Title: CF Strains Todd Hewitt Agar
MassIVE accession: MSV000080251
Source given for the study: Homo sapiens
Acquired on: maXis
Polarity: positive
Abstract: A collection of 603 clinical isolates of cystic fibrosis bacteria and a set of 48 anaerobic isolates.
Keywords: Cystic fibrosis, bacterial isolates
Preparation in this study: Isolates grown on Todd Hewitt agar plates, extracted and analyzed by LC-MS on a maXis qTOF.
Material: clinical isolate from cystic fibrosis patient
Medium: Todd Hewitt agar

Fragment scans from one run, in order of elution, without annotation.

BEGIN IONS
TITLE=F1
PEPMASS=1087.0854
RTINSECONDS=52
166.089 11
167.087 8
325.147 5
342.168 10
537.692 7
615.099 7
718.152 7
755.988 10
922.008 100
922.120 10
923.013 25
END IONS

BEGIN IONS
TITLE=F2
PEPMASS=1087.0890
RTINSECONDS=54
120.082 7
166.085 13
373.166 7
485.309 8
919.624 6
920.774 7
921.898 5
922.008 100
922.168 5
922.243 7
923.009 24
923.986 5
END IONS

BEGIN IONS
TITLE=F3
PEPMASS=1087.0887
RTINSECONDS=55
120.082 11
166.086 25
167.090 5
193.102 6
205.098 6
259.138 5
294.142 5
326.165 6
369.175 6
543.187 4
792.739 6
921.825 3
922.008 100
923.013 26
924.006 3
END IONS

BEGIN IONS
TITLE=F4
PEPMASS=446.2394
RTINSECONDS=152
86.102 15
87.053 13
101.073 14
116.068 14
118.090 16
130.053 15
147.076 21
171.114 15
173.139 14
188.069 39
197.168 14
198.070 21
201.104 14
230.117 19
230.141 16
244.128 100
244.168 33
245.112 19
245.137 26
260.153 29
276.118 16
277.115 14
289.074 16
291.095 19
296.075 16
303.106 14
331.162 17
446.245 24
END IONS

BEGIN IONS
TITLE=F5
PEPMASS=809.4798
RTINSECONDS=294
116.073 15
212.103 11
215.140 14
228.945 13
230.159 10
245.116 19
277.216 10
298.141 14
298.192 10
306.189 13
340.161 13
344.180 29
348.188 10
360.187 33
415.314 14
425.336 12
468.298 10
473.274 100
474.278 21
475.341 10
497.768 11
512.206 11
570.315 12
572.332 12
687.414 12
722.725 11
764.813 11
776.341 10
END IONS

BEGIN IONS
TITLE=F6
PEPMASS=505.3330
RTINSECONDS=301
86.102 14
92.067 21
115.092 14
119.049 13
129.098 15
141.101 13
161.068 13
169.137 13
173.094 13
187.105 17
190.978 15
231.122 21
248.911 13
255.162 13
265.173 14
271.176 13
281.035 17
288.084 12
322.117 15
323.199 15
338.976 12
348.163 12
374.700 12
381.701 15
387.248 13
428.157 13
491.221 15
505.333 100
END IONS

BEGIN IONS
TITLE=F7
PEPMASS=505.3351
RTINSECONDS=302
104.055 12
120.049 10
120.082 12
129.102 20
136.080 12
170.003 11
178.133 10
181.144 14
195.113 12
199.094 10
205.101 11
228.113 12
231.125 11
245.168 11
248.147 15
251.048 13
288.172 10
289.970 12
294.947 12
312.187 12
338.215 14
348.221 12
359.258 10
369.443 10
413.269 25
443.374 10
445.272 11
505.335 100
END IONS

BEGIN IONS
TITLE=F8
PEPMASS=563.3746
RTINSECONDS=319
56.960 6
83.061 7
146.055 8
175.111 7
191.212 7
202.108 6
210.993 8
221.064 7
228.059 10
269.150 7
273.134 7
285.929 7
303.021 6
308.042 7
317.131 7
348.188 8
369.126 7
435.208 7
461.137 6
467.296 8
470.227 7
473.016 8
476.017 6
478.145 7
486.264 7
505.324 7
548.296 7
563.377 100
END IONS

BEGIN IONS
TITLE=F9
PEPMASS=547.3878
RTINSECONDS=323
111.052 14
129.106 12
131.007 12
157.029 12
161.010 12
169.139 14
183.108 13
190.054 12
217.136 12
223.183 14
233.100 12
233.185 12
244.117 14
251.155 55
273.045 15
277.143 12
287.983 15
299.103 14
300.029 14
333.287 15
360.892 14
373.281 12
374.169 14
377.318 14
379.290 15
406.303 18
529.377 14
547.387 100
END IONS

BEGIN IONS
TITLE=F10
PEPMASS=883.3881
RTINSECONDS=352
131.002 8
155.080 11
172.995 11
194.958 9
204.103 9
230.114 11
296.195 9
304.949 9
333.858 8
398.141 12
433.216 9
453.191 100
454.096 17
454.191 29
455.190 28
469.052 10
479.895 9
568.893 11
573.383 9
589.180 11
643.328 10
662.922 9
701.202 8
775.069 13
793.905 8
800.922 9
829.465 13
860.063 10
END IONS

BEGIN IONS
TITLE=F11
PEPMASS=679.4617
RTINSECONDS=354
115.968 10
118.105 9
166.166 7
257.154 8
271.084 7
276.984 8
280.999 7
288.023 8
348.867 8
350.983 8
352.191 7
394.124 9
396.186 9
397.121 9
398.235 7
409.195 10
410.016 10
452.461 8
453.178 8
471.009 7
505.274 10
517.275 7
531.020 8
532.808 7
564.789 8
574.949 7
670.636 7
679.457 100
END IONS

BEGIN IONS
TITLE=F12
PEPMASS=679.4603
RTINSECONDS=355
131.004 9
155.084 10
170.977 7
172.036 7
239.074 9
248.914 9
260.217 7
275.065 8
303.987 11
324.079 8
334.013 7
369.156 7
402.216 11
403.185 7
410.954 7
428.947 8
453.187 8
458.950 7
467.000 7
478.071 9
508.864 7
509.142 7
511.172 7
519.018 8
550.159 7
649.300 8
651.363 8
679.460 100
END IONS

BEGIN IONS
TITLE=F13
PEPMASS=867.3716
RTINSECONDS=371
437.195 6
453.169 100
454.174 29
455.172 17
456.174 7
END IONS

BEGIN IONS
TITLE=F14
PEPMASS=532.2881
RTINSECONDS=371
102.914 5
111.044 4
118.087 5
119.086 16
119.119 5
120.090 6
135.082 7
147.064 5
155.047 4
155.099 6
185.034 5
278.020 5
289.286 5
303.114 9
322.938 6
341.099 4
373.004 5
386.137 5
390.007 5
404.312 6
406.273 5
435.510 5
437.194 100
438.198 63
439.199 10
440.211 6
448.925 6
529.345 4
END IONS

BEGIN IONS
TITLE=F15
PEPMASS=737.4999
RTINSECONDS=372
120.080 23
120.966 13
129.098 12
134.018 12
149.117 11
206.156 13
213.054 11
229.086 11
319.233 10
366.209 11
369.163 11
394.973 11
398.048 14
417.236 11
437.190 34
438.198 18
453.164 10
501.501 12
529.985 11
534.162 11
541.150 11
577.526 13
599.499 11
633.907 13
644.032 12
672.253 13
735.090 12
737.504 100
END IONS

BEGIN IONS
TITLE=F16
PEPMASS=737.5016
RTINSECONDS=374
112.990 16
119.090 14
129.102 17
140.033 14
157.134 12
170.079 11
172.955 11
202.040 17
218.156 17
233.175 11
259.961 14
271.883 11
296.988 11
305.111 15
323.249 11
360.157 13
384.947 13
398.941 12
413.177 12
437.194 72
438.203 28
439.214 11
460.816 12
514.052 12
519.883 13
583.883 14
612.405 11
737.500 100
END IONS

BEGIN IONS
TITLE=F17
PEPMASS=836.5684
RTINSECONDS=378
68.083 4
102.052 4
120.084 4
175.035 4
185.234 5
239.000 5
249.102 5
262.956 4
272.200 6
273.197 4
278.903 4
293.171 4
294.183 100
295.185 15
296.187 6
312.188 12
312.992 4
451.155 4
483.183 5
565.370 10
567.290 5
607.437 4
617.883 4
623.082 4
741.976 4
758.826 4
781.778 4
834.014 4
END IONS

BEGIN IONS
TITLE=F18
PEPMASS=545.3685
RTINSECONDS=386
134.021 15
175.035 13
190.852 15
198.121 12
218.086 11
238.853 12
263.912 14
269.003 15
272.197 13
296.044 12
317.043 11
320.208 13
324.881 12
341.007 10
369.971 15
373.382 17
376.966 10
406.140 13
409.212 12
436.175 13
451.209 18
475.164 10
499.314 14
503.333 35
505.101 13
509.233 10
518.679 12
545.366 100
END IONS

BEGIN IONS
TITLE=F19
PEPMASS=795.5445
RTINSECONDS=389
117.092 9
135.008 7
137.066 6
143.061 8
151.007 6
253.945 6
279.123 9
323.168 7
324.176 6
352.218 7
383.085 6
405.273 6
419.938 5
430.201 5
438.707 5
462.813 8
473.298 8
485.766 5
493.313 5
502.010 5
559.037 6
715.291 6
723.015 6
754.285 5
758.073 7
783.221 6
792.595 5
795.550 100
END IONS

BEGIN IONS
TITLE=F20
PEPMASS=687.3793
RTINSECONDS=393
109.105 4
161.088 4
206.773 4
210.843 4
247.902 5
259.942 4
317.144 8
318.147 5
323.175 4
335.155 11
336.153 7
337.155 6
346.666 4
353.164 22
367.684 4
369.149 4
407.176 4
409.191 100
409.264 7
410.197 32
411.201 5
413.189 6
540.266 6
549.486 11
561.248 4
595.331 7
596.331 7
600.243 4
END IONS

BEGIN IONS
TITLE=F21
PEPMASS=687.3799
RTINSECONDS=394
95.087 8
142.045 6
142.949 7
214.086 7
233.112 7
280.260 7
293.178 8
317.148 17
323.169 8
335.155 46
337.154 7
349.005 7
353.163 17
354.163 11
355.220 7
357.133 9
367.139 8
381.150 8
409.189 100
410.195 23
413.179 10
413.269 7
423.244 7
513.292 7
535.580 9
549.483 18
550.484 7
555.512 11
END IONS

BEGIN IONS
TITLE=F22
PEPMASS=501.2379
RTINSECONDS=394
124.940 10
131.002 10
199.037 10
217.121 13
241.194 9
246.202 9
258.125 10
259.897 9
268.801 9
298.086 11
314.080 10
317.141 45
318.146 9
321.148 10
322.135 11
325.172 11
330.083 9
335.153 64
336.153 15
353.165 100
354.166 21
355.184 10
407.898 11
409.190 55
410.200 13
411.202 25
447.267 12
452.208 9
END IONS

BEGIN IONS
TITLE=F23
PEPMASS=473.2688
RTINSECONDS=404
85.103 11
109.025 8
120.963 9
123.113 10
132.106 10
159.061 14
164.013 9
168.043 10
195.001 12
198.135 12
234.130 8
313.276 11
313.316 10
322.956 10
332.243 10
342.955 11
352.926 10
353.154 9
363.366 9
377.062 10
415.184 11
415.220 19
433.234 100
433.291 19
434.236 17
435.232 10
436.291 9
471.383 10
END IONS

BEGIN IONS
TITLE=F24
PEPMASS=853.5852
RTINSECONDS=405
104.115 8
141.075 7
228.137 7
246.137 8
251.118 8
285.714 10
286.111 7
352.915 9
437.191 10
440.020 7
495.315 7
499.238 9
519.322 8
532.277 8
551.513 17
552.513 8
568.647 10
573.154 10
710.201 10
719.534 9
722.219 8
723.999 8
732.136 7
735.092 9
807.990 10
808.071 9
832.066 7
853.590 100
END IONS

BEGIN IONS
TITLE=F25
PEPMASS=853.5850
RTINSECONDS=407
101.073 9
179.066 11
225.831 9
234.191 10
244.950 10
349.243 8
426.231 9
429.150 10
439.003 11
462.180 10
498.280 12
509.090 8
510.252 8
524.290 10
551.497 15
552.200 8
567.273 14
626.985 10
632.048 9
703.795 9
715.083 9
752.473 8
764.089 8
789.296 9
807.993 12
846.348 8
849.665 8
853.590 100
END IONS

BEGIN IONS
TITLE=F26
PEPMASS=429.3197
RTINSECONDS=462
86.096 6
97.064 7
128.074 7
132.103 5
136.060 5
138.988 7
142.939 6
164.930 7
177.042 5
190.959 6
208.135 6
216.117 5
216.928 5
219.020 5
219.156 8
239.031 6
239.120 8
249.777 7
269.176 5
300.228 5
324.322 5
345.009 5
348.076 8
355.211 11
371.150 5
421.213 5
427.339 6
429.319 100
END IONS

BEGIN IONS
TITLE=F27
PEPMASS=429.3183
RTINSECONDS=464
80.948 12
118.086 13
134.020 16
151.873 9
159.006 10
162.114 7
166.977 10
175.032 7
177.166 11
190.043 8
196.928 14
210.892 10
211.106 12
243.902 10
253.998 10
257.824 7
266.888 6
271.985 7
289.936 7
290.966 8
308.171 8
313.185 13
324.329 11
327.095 8
357.813 11
359.111 8
425.217 6
429.316 100
END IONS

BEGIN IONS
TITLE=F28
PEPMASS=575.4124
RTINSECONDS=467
98.922 19
106.071 19
147.863 18
183.149 12
195.113 19
251.143 17
252.092 15
270.973 12
297.929 13
303.226 16
314.256 13
321.240 18
381.038 12
395.155 15
407.163 15
421.961 15
426.523 13
456.293 13
457.810 21
461.228 13
463.326 13
482.887 11
499.265 13
518.299 15
528.317 15
534.200 18
573.354 15
575.415 100
END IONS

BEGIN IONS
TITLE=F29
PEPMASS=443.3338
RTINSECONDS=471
94.068 9
109.104 12
135.118 10
146.060 13
159.121 9
165.086 9
174.013 9
176.065 16
181.121 9
182.125 11
204.063 9
209.005 11
223.043 12
243.077 11
254.135 10
285.942 13
293.137 9
296.324 9
297.911 12
330.180 9
349.264 9
353.231 13
357.215 9
367.355 11
370.766 10
399.235 11
418.329 11
443.333 100
END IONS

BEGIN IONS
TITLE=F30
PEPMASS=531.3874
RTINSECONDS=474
87.043 12
98.075 11
100.080 11
108.089 18
115.076 13
117.090 9
131.054 11
163.146 15
174.987 10
176.065 10
177.108 13
226.156 13
233.112 10
236.175 11
257.141 14
267.190 12
281.139 11
290.200 10
307.090 14
307.219 13
360.065 10
363.006 10
365.194 12
366.187 12
367.207 11
384.272 10
529.349 12
531.387 100
END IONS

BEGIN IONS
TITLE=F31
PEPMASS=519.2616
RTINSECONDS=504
123.125 12
176.062 13
176.086 10
188.965 14
193.119 10
207.938 12
217.119 10
227.090 12
251.074 12
270.188 13
281.873 12
302.842 10
307.104 12
308.112 22
314.179 10
339.295 10
351.155 13
363.172 23
367.878 13
373.224 9
405.236 12
405.288 11
457.393 12
485.327 11
516.341 10
517.159 10
517.365 26
519.261 100
END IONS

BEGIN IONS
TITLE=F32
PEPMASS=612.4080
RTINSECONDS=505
117.088 19
133.065 8
157.106 9
175.131 25
177.119 9
207.211 9
227.165 10
275.208 11
283.149 9
284.100 10
332.149 10
353.266 9
354.249 9
366.184 9
373.286 10
394.401 9
405.444 10
411.132 11
429.434 12
487.353 10
505.333 14
531.211 10
564.365 10
573.340 11
592.538 9
609.462 10
610.364 9
612.406 100
END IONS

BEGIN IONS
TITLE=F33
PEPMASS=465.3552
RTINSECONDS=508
97.066 7
101.059 6
120.077 7
127.134 7
148.061 5
164.920 5
165.989 4
207.139 7
229.987 4
248.977 7
251.946 5
271.163 4
275.234 4
291.153 3
302.012 5
307.268 5
311.300 7
351.192 4
352.280 4
353.228 6
353.270 5
358.949 7
368.354 6
401.140 4
405.460 5
449.249 6
461.658 3
465.354 100
END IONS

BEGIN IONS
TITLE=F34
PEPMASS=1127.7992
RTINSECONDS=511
178.086 6
194.037 6
282.273 7
299.261 6
311.267 8
313.287 5
320.773 8
329.087 6
339.167 7
376.206 8
435.261 9
436.855 6
462.363 10
465.103 8
465.354 100
466.358 49
466.480 6
467.103 7
467.358 15
467.443 6
469.249 6
519.267 6
548.868 8
551.526 8
781.551 6
879.437 6
1053.571 7
1095.897 6
END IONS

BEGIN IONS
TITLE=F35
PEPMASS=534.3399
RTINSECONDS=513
51.066 14
87.041 11
105.071 10
136.051 10
140.156 12
176.033 11
177.090 10
222.109 20
247.136 10
251.043 10
253.049 11
302.202 10
307.108 9
308.186 9
329.026 10
349.195 10
419.164 11
419.211 11
421.655 11
422.213 44
423.214 37
424.223 10
426.768 12
478.267 15
481.302 10
497.284 10
531.607 9
534.341 100
END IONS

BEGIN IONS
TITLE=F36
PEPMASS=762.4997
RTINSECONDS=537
162.859 16
183.170 18
184.075 70
185.990 15
242.279 17
265.254 15
300.890 17
301.135 25
330.170 15
333.190 17
361.221 17
363.275 15
380.200 19
392.323 17
413.211 15
421.226 18
441.243 18
463.305 18
470.297 15
493.370 17
500.692 15
551.452 15
663.449 16
702.413 18
720.248 21
759.611 17
760.495 21
762.503 100
END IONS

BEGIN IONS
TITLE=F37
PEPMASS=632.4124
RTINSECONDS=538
86.100 14
210.071 15
219.136 12
234.154 13
251.089 12
290.141 12
301.209 47
302.170 12
302.213 10
308.160 15
311.108 11
377.144 11
379.278 10
461.347 11
463.241 11
463.288 11
469.379 11
520.283 15
545.396 11
572.397 49
575.368 10
575.613 13
576.394 13
587.377 10
621.547 10
630.390 27
630.445 11
632.414 100
END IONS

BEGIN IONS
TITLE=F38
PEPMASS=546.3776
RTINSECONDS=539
132.111 21
191.179 18
192.074 17
199.099 19
226.076 17
236.133 17
247.064 25
248.162 21
249.074 22
261.126 17
267.138 20
291.197 18
301.217 18
302.223 19
322.124 18
332.127 19
384.363 19
385.346 30
434.258 33
439.028 19
447.192 21
460.268 17
479.264 19
489.308 22
490.329 18
530.728 20
543.398 31
546.376 100
END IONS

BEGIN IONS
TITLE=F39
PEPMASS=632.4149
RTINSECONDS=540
121.025 14
137.132 11
220.064 14
229.156 12
230.232 11
251.093 12
272.126 11
278.984 11
289.115 11
301.213 26
308.151 21
309.148 15
335.072 15
348.146 15
351.107 13
352.177 12
387.156 15
393.987 13
460.270 22
461.268 12
475.377 11
520.284 42
562.351 12
572.396 50
573.390 20
577.465 12
586.529 15
632.415 100
END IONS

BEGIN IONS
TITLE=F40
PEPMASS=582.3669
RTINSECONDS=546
120.994 15
129.066 11
184.880 11
195.086 11
196.903 11
200.118 12
200.155 14
205.170 12
229.162 11
239.271 11
242.853 10
254.094 11
263.238 12
288.199 13
309.209 12
314.358 10
325.215 13
327.237 13
337.156 10
368.355 11
381.298 10
409.273 14
456.220 15
521.395 16
522.275 11
559.351 13
579.408 11
582.362 100
END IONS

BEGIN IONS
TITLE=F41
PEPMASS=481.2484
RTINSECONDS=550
91.054 13
125.073 11
127.078 10
143.089 11
151.112 7
153.049 5
159.078 9
213.121 11
219.112 9
222.055 10
242.870 8
275.078 21
286.837 11
313.164 14
327.214 9
352.258 10
365.331 15
367.295 10
381.398 6
389.234 9
418.366 12
420.267 8
425.188 24
478.319 12
479.337 8
479.528 11
481.247 100
END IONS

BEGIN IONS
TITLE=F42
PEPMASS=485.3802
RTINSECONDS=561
164.925 10
168.893 5
173.041 13
176.067 12
206.221 9
227.081 9
248.108 6
275.827 7
315.737 7
332.090 7
334.991 10
370.192 10
421.706 6
460.390 5
466.342 5
468.336 9
480.887 9
481.214 9
482.252 8
482.287 8
483.287 8
485.378 100
END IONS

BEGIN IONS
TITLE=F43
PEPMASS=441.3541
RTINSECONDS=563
124.017 11
141.129 11
172.112 11
182.888 6
184.895 11
185.897 8
204.143 8
215.960 6
264.225 10
269.244 5
290.997 6
301.179 10
322.967 8
348.804 8
364.003 5
365.829 8
366.092 5
367.218 6
384.327 7
401.299 7
402.085 6
438.398 7
438.494 7
439.339 8
441.355 100
END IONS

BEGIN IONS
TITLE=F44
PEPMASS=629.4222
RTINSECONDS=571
101.103 46
223.061 47
224.066 41
242.105 48
275.165 69
284.056 46
297.081 54
308.145 78
317.220 48
326.237 43
355.074 100
355.845 49
357.065 75
371.104 62
373.107 46
378.253 46
385.161 46
429.087 57
434.259 55
461.287 49
497.374 43
502.744 48
569.425 52
572.412 49
575.961 46
626.421 64
627.438 72
629.415 43
END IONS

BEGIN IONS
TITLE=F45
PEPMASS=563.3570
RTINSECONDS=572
90.980 14
127.109 13
161.055 13
163.042 18
175.035 18
176.057 14
177.053 14
179.082 16
197.084 27
215.090 17
217.986 13
218.109 16
234.084 17
245.847 17
258.134 13
297.105 16
325.286 14
370.261 24
391.209 27
392.240 16
457.277 18
504.502 14
523.279 14
560.389 13
560.526 14
561.327 31
561.449 15
563.360 100
END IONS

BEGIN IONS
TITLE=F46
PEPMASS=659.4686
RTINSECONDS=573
109.065 12
173.131 14
220.128 12
244.126 13
253.103 12
253.194 12
267.138 11
284.816 16
304.282 12
312.155 11
319.681 17
363.165 12
368.194 13
375.208 13
383.142 11
386.220 12
439.211 16
440.207 11
445.239 13
477.980 13
481.371 16
482.406 12
495.266 76
495.452 12
523.475 13
551.328 46
607.389 53
659.472 100
END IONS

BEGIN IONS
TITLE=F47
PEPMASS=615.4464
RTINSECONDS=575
81.070 6
116.062 7
134.016 7
135.001 7
153.047 6
179.106 7
184.113 6
185.892 6
199.146 8
204.120 6
228.101 7
266.077 7
282.718 8
314.309 8
330.332 6
335.214 8
344.791 6
347.135 7
461.291 7
497.308 6
498.168 6
507.409 8
514.878 7
547.417 8
557.430 6
581.269 7
611.383 7
615.442 100
END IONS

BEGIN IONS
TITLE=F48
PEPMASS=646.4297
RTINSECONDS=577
133.069 4
184.891 4
188.122 4
206.153 4
207.138 5
223.096 7
225.115 4
234.152 6
235.150 5
236.154 4
241.106 7
262.144 6
280.155 11
281.150 5
283.115 6
302.124 4
362.157 5
474.283 7
475.285 6
477.250 4
534.307 15
535.312 4
552.527 4
586.407 20
587.408 7
642.406 4
644.410 9
646.431 100
END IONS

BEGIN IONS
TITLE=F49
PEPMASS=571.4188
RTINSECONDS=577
84.052 11
109.100 13
117.090 10
149.056 12
163.075 11
181.056 14
185.890 11
186.902 12
206.125 14
209.075 12
220.173 12
229.105 13
235.059 14
238.144 13
239.114 12
247.121 12
256.198 12
300.136 10
303.143 12
311.293 11
324.208 11
327.175 11
403.210 11
410.411 11
437.193 12
439.303 14
546.441 10
571.420 100
END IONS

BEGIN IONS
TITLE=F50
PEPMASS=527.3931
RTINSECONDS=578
91.060 5
95.087 6
101.111 6
108.092 5
137.064 7
150.108 8
163.050 8
179.067 13
181.113 5
181.951 6
198.074 5
201.070 6
221.852 6
253.151 6
277.058 7
285.180 5
298.279 5
367.193 6
422.967 5
444.376 7
455.725 7
466.203 6
487.231 5
510.221 6
524.264 7
524.427 6
525.419 11
527.392 100
END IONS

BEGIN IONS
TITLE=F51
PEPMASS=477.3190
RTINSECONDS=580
81.070 13
109.028 13
137.059 11
153.055 22
154.059 10
155.067 11
175.040 10
176.057 11
176.147 11
181.897 10
191.878 11
193.047 13
195.125 12
199.124 11
213.200 12
219.039 11
243.200 11
253.073 27
290.756 11
291.123 14
311.299 40
365.195 45
366.194 21
373.028 11
474.311 15
475.284 12
475.368 11
477.319 100
END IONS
